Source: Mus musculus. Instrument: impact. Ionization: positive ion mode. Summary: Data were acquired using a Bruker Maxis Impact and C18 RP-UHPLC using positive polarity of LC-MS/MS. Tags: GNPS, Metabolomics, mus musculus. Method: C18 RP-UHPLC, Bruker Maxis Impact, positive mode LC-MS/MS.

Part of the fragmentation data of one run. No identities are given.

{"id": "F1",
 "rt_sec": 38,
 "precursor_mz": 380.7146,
 "peaks": [[136.0632, 128], [145.0971, 70], [162.0779, 212], [173.0927, 61], [188.0572, 136], [192.0520, 152], [206.0676, 89], [234.0631, 157], [252.0734, 999]]}

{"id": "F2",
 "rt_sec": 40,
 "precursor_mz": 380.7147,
 "peaks": [[136.0625, 119], [162.0778, 205], [188.0571, 129], [192.0524, 145], [206.0679, 104], [234.0628, 153], [252.0733, 999]]}

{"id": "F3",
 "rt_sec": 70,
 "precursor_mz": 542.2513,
 "peaks": [[110.0713, 201], [124.0873, 163], [136.0762, 999], [187.1090, 126], [209.1038, 265], [215.1390, 164], [223.1085, 895], [224.1094, 119], [251.1030, 224], [540.3166, 150]]}

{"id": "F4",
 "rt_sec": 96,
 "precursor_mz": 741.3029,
 "peaks": [[167.0344, 208], [189.0873, 114], [197.0437, 152], [204.0866, 157], [229.1194, 135], [274.0927, 999], [292.1019, 286], [306.1663, 197], [534.2766, 393], [535.2758, 133]]}

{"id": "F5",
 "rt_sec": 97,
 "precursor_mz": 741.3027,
 "peaks": [[167.0338, 185], [197.0446, 146], [204.0876, 203], [229.1215, 113], [274.0924, 999], [292.1024, 356], [306.1662, 200], [399.1871, 121], [534.2764, 377], [535.2828, 125]]}

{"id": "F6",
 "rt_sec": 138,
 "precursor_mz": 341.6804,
 "peaks": [[86.0968, 215], [110.0711, 999], [120.0803, 157], [129.1021, 90], [136.0753, 165], [147.1129, 85], [221.1042, 106], [253.0934, 92], [306.1206, 134], [324.1313, 160]]}

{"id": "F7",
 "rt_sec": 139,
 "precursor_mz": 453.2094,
 "peaks": [[120.0808, 999], [121.0849, 73], [175.1191, 176], [177.1025, 793], [178.1057, 82], [205.0973, 162], [255.1463, 341], [272.1717, 147], [288.0824, 92], [343.2088, 258]]}

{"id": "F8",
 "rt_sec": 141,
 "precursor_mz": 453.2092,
 "peaks": [[120.0806, 999], [121.0841, 94], [175.1185, 134], [177.1022, 787], [178.1051, 92], [205.0969, 184], [255.1454, 403], [272.1713, 102], [288.0831, 93], [343.2087, 288]]}

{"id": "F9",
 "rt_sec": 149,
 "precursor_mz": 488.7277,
 "peaks": [[120.0807, 999], [121.0842, 110], [175.1189, 115], [177.1021, 142], [229.1549, 120], [255.1453, 306], [272.1717, 89], [276.1340, 88], [343.2086, 252], [458.2358, 149]]}

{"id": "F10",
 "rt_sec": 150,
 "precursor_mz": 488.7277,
 "peaks": [[120.0808, 999], [121.0842, 84], [175.1189, 102], [177.1021, 132], [255.1455, 319], [272.1725, 92], [276.1344, 73], [288.0832, 90], [343.2092, 231], [458.2357, 120]]}

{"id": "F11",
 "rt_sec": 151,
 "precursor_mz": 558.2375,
 "peaks": [[70.0657, 75], [110.0718, 198], [187.1080, 999], [188.1111, 102], [189.0879, 189], [217.0817, 230], [253.0933, 151], [267.1109, 80], [354.1398, 81], [382.1347, 108]]}

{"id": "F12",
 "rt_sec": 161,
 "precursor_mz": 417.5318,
 "peaks": [[86.0967, 136], [91.0548, 101], [110.0715, 398], [119.0496, 150], [120.0807, 156], [136.0756, 999], [137.0791, 95], [201.1230, 146], [221.1030, 138], [249.0985, 90]]}

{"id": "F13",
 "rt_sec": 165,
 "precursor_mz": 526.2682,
 "peaks": [[129.1024, 125], [136.0758, 381], [147.1128, 122], [173.1284, 999], [201.1244, 124], [217.0818, 150], [244.1655, 552], [245.0769, 273], [328.1137, 296], [346.1246, 282]]}

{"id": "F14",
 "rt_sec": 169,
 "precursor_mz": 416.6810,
 "peaks": [[91.0546, 93], [119.0492, 149], [120.0809, 300], [130.0864, 97], [136.0758, 999], [137.0788, 92], [147.1125, 121], [217.0820, 195], [245.0772, 182], [278.1533, 93]]}

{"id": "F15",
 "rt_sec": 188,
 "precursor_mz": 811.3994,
 "peaks": [[126.0547, 260], [144.0651, 130], [167.0346, 192], [186.0760, 327], [197.0452, 155], [204.0871, 540], [215.1393, 246], [274.0919, 999], [292.1028, 282], [751.4332, 300]]}

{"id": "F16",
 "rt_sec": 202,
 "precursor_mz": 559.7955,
 "peaks": [[86.0967, 470], [120.0812, 533], [131.0816, 999], [136.0755, 928], [159.0889, 617], [201.1234, 400], [215.1396, 341], [229.1547, 455], [258.1458, 445], [445.2769, 341]]}

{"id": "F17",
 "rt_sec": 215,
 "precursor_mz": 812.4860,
 "peaks": [[215.1391, 694], [368.1935, 472], [467.2604, 664], [481.2764, 524], [485.2701, 421], [570.3592, 452], [580.3431, 999], [581.3458, 395], [598.3535, 983], [812.4851, 586]]}

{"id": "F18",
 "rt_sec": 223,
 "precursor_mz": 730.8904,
 "peaks": [[70.0656, 52], [229.1550, 999], [230.1584, 135], [468.2815, 75], [581.2674, 60], [652.3047, 119], [653.3058, 44]]}

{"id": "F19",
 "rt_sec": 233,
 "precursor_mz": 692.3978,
 "peaks": [[86.0967, 239], [120.0808, 189], [155.0818, 405], [199.1814, 529], [226.1557, 186], [244.1665, 628], [254.1502, 460], [579.3137, 999], [579.8155, 734], [580.3158, 210]]}

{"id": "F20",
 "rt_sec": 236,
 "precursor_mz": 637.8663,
 "peaks": [[86.0970, 174], [136.0759, 159], [171.1497, 145], [199.1454, 108], [199.1806, 726], [213.1599, 119], [227.1760, 999], [228.1790, 144], [326.2445, 379], [344.1829, 156]]}

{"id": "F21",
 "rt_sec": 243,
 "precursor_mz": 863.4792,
 "peaks": [[187.1080, 999], [188.1113, 97], [383.2287, 169], [509.7513, 133], [559.2848, 192], [559.7842, 100], [615.8260, 120], [616.3273, 80], [672.3688, 74], [792.3992, 151]]}

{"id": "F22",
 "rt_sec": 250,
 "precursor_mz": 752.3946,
 "peaks": [[129.1023, 322], [159.0907, 421], [187.1440, 999], [215.1381, 441], [217.1187, 655], [229.1543, 549], [263.1385, 510], [264.1410, 270], [330.1650, 217], [345.2131, 216]]}

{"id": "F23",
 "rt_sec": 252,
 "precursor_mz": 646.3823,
 "peaks": [[86.0964, 80], [199.1805, 172], [215.1389, 999], [216.1423, 117], [227.1753, 237], [268.1650, 85], [286.1753, 113], [382.2078, 106], [497.2340, 158], [568.2727, 112]]}

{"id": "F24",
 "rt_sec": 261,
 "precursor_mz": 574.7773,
 "peaks": [[126.0211, 163], [247.1107, 175], [279.1359, 147], [337.2529, 138], [462.2664, 236], [463.2695, 118], [480.2761, 130], [554.2482, 210], [572.2545, 999], [573.2560, 368]]}

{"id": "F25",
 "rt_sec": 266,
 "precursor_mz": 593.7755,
 "peaks": [[120.0804, 999], [173.1295, 720], [201.1238, 248], [279.1702, 280], [343.1647, 365], [344.1686, 361], [362.1020, 297], [378.1261, 132], [572.2574, 139], [591.3108, 194]]}

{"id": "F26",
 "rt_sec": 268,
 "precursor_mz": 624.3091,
 "peaks": [[185.1646, 43], [247.1110, 103], [477.9890, 44], [540.0053, 103], [622.0275, 999]]}

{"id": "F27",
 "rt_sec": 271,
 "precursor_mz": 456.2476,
 "peaks": [[120.0816, 189], [151.0746, 193], [313.2540, 303], [323.2393, 337], [339.2303, 195], [341.2470, 998], [342.2463, 193], [415.2437, 999], [416.2472, 220], [431.2118, 208]]}

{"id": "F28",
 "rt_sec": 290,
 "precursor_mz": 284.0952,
 "peaks": [[159.1176, 123], [163.0738, 109], [182.0274, 300], [187.1066, 240], [196.1100, 105], [204.1024, 155], [206.1177, 313], [215.1207, 604], [224.1249, 999], [233.1293, 253]]}

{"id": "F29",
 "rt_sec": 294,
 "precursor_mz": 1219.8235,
 "peaks": [[335.2372, 118], [353.2479, 787], [354.2511, 198], [371.2583, 435], [389.2690, 999], [390.2722, 259], [407.2794, 512], [408.2829, 134], [813.5501, 254], [814.5534, 137]]}

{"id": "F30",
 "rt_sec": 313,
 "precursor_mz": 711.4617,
 "peaks": [[200.1506, 87], [286.1478, 108], [303.1743, 999], [304.1773, 157], [305.1724, 45]]}

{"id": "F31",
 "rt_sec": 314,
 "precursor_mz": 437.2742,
 "peaks": [[145.1026, 102], [199.1499, 100], [213.1638, 97], [355.2630, 999], [356.2682, 196], [407.1686, 160], [409.1845, 559], [410.1845, 97], [425.1755, 101], [427.1941, 424]]}

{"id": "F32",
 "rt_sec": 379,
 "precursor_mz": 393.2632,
 "peaks": [[110.0724, 54], [119.0873, 27], [156.0756, 21], [391.2490, 228], [393.2639, 999]]}

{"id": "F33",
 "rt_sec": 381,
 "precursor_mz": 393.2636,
 "peaks": [[387.1488, 40], [391.2492, 239], [393.2628, 999]]}

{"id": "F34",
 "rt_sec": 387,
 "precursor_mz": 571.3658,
 "peaks": [[175.0764, 74], [216.0787, 259], [217.0874, 999], [218.0906, 142], [247.0981, 533], [248.1027, 59], [291.0889, 293], [292.0926, 73], [496.3575, 464], [497.3610, 188]]}

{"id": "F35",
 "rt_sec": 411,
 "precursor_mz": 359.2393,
 "peaks": [[116.0172, 146], [116.0530, 106], [162.0243, 70], [198.2234, 318], [210.2235, 133], [222.2247, 78], [239.1839, 78], [256.2139, 999], [257.2168, 164], [359.2391, 163]]}

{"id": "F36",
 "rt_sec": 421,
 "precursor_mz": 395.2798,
 "peaks": [[326.3053, 53], [335.1628, 55], [353.2050, 37], [355.2013, 101], [356.1993, 45], [379.3181, 39], [393.2596, 98], [395.2811, 999]]}

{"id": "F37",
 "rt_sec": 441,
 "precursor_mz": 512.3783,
 "peaks": [[98.9851, 75], [155.0106, 138], [173.0227, 80], [223.0504, 68], [230.1383, 106], [311.1916, 109], [329.2047, 52], [341.3087, 999], [342.3116, 166], [348.2493, 47]]}

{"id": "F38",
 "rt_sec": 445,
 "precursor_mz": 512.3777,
 "peaks": [[112.0294, 160], [149.0136, 129], [223.0518, 197], [230.1381, 484], [311.1927, 719], [312.1968, 139], [329.2035, 474], [348.2461, 999], [348.7479, 445], [385.2299, 128]]}

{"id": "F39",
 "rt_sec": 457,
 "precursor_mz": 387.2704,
 "peaks": [[131.0034, 247], [149.0139, 340], [172.1028, 178], [181.1084, 246], [209.1220, 219], [226.2561, 407], [284.2460, 999], [337.2076, 416], [343.1981, 383], [361.2083, 193]]}

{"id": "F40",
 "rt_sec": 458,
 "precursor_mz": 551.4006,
 "peaks": [[131.0029, 147], [149.0134, 218], [197.1218, 303], [206.1267, 293], [243.1458, 168], [319.1970, 156], [337.2080, 731], [338.2107, 148], [374.2608, 999], [374.7629, 539]]}

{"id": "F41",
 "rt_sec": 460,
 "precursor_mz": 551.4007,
 "peaks": [[149.0136, 312], [197.1219, 361], [206.1269, 393], [243.1458, 170], [319.1969, 149], [337.2084, 877], [338.2118, 179], [374.2610, 999], [374.7628, 524], [375.2646, 154]]}

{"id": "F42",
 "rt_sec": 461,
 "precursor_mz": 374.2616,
 "peaks": [[81.0731, 57], [95.0874, 86], [131.0024, 279], [149.0126, 363], [167.0228, 112], [197.1229, 69], [319.1964, 196], [337.2081, 999], [338.2114, 264], [355.2160, 155]]}

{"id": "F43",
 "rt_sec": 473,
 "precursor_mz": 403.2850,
 "peaks": [[103.0561, 28], [120.0822, 484], [121.0844, 45], [149.0105, 27], [166.0868, 181], [240.2671, 33], [298.2677, 74], [311.1927, 43], [329.2007, 29], [403.2856, 999]]}

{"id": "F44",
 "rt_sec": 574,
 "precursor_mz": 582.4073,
 "peaks": [[173.1581, 36], [558.0200, 53], [582.4058, 999]]}

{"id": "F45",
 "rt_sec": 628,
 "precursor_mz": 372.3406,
 "peaks": [[217.1579, 237], [233.1910, 999], [234.1936, 169]]}
